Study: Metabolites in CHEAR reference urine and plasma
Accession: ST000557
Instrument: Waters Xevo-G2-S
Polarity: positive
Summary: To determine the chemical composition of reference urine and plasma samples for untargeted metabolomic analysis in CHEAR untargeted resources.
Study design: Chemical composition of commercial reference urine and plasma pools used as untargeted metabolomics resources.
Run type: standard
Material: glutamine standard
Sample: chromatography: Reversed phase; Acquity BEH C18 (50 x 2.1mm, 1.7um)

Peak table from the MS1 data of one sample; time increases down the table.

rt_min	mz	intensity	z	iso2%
5.72	525.121	3.8e2	-	-
5.72	539.021	3.6e2	-	-
5.72	572.089	3.2e2	-	-
5.72	278.030	3.2e2	-	-
5.74	560.065	7.5e2	-	-
5.74	521.092	7.2e2	-	-
5.74	251.080	5.4e2	-	-
5.74	491.023	5.0e2	-	-
5.74	168.021	4.9e2	-	-
5.74	556.005	4.5e2	-	-
5.74	574.023	3.8e2	-	-
5.74	509.977	2.9e2	-	-
5.74	350.887	2.5e2	-	-
5.76	509.993	8.5e2	-	-
5.76	407.057	8.2e2	-	-
5.76	525.097	6.3e2	-	-
5.76	172.105	5.6e2	-	-
5.76	186.094	4.8e2	-	-
5.76	268.035	4.5e2	-	-
5.76	187.098	4.4e2	-	-
5.76	144.994	4.0e2	-	-
5.76	492.014	4.0e2	-	-
5.76	111.042	3.9e2	-	-
5.76	289.013	3.8e2	-	-
5.76	350.990	3.1e2	-	-
5.76	332.024	3.0e2	-	-
5.76	507.049	2.9e2	-	-
5.76	577.055	2.9e2	-	-
5.76	587.023	2.5e2	-	-
5.77	572.039	8.4e2	-	-
5.77	561.047	7.7e2	-	-
5.77	178.131	6.7e2	-	-
5.77	272.049	5.6e2	-	-
5.77	266.937	3.9e2	-	-
5.77	533.057	3.2e2	-	-
5.79	280.102	7.4e2	-	-
5.79	511.991	7.2e2	-	-
5.79	553.028	6.0e2	-	-
5.79	541.033	5.7e2	-	-
5.79	487.086	4.5e2	-	-
5.79	131.532	4.5e2	-	-
5.79	236.069	4.2e2	-	-
5.79	579.044	2.9e2	-	-
5.81	276.044	4.7e2	-	-
5.81	491.064	4.2e2	-	-
5.81	140.070	4.1e2	-	-
5.81	399.029	3.4e2	-	-
5.81	425.991	2.6e2	-	-
5.82	529.004	8.1e2	-	-
5.82	528.041	7.5e2	-	-
5.82	408.059	7.0e2	-	-
5.82	541.073	6.5e2	-	-
5.82	554.047	5.7e2	-	-
5.82	118.096	5.0e2	-	-
5.82	128.063	4.6e2	-	-
5.82	186.088	4.5e2	-	-
5.82	255.952	3.6e2	-	-
5.82	587.056	2.9e2	-	-
5.84	144.980	8.1e2	-	-
5.84	110.026	8.0e2	-	-
5.84	237.065	5.7e2	-	-
5.84	194.127	5.3e2	-	-
5.84	585.020	3.4e2	-	-
5.86	312.011	9.2e2	-	-
5.86	543.027	8.4e2	-	-
5.86	226.948	6.9e2	-	-
5.86	160.088	6.7e2	-	-
5.86	255.946	5.6e2	-	-
5.86	123.048	5.6e2	-	-
5.86	583.056	5.6e2	-	-
5.86	437.101	5.3e2	-	-
5.86	158.005	4.7e2	-	-
5.86	286.064	4.0e2	-	-
5.86	539.011	3.0e2	-	-
5.86	255.009	3.0e2	-	-
5.86	139.015	2.8e2	-	-
5.87	288.908	5.2e2	-	-
5.87	220.939	4.8e2	-	-
5.87	186.948	3.2e2	-	-
5.87	327.983	3.2e2	-	-
5.89	541.055	7.5e2	-	-
5.89	539.038	7.5e2	-	-
5.89	543.044	6.7e2	-	-
5.89	560.031	6.3e2	-	-
5.89	541.016	5.9e2	-	-
5.89	139.022	3.8e2	-	-
5.89	425.089	3.2e2	-	-
5.91	186.543	6.5e2	-	-
5.91	186.982	5.3e2	-	-
5.91	350.987	3.6e2	-	-
5.91	365.133	3.2e2	-	-
5.91	332.015	2.5e2	-	-
5.93	254.071	9.3e2	-	-
5.93	169.082	7.9e2	-	-
5.93	145.069	6.9e2	-	-
5.93	364.011	6.0e2	-	-
5.93	511.994	5.8e2	-	-
5.95	564.106	4.1e2	-	-
5.96	437.111	9.1e2	-	-
5.96	560.053	7.3e2	-	-
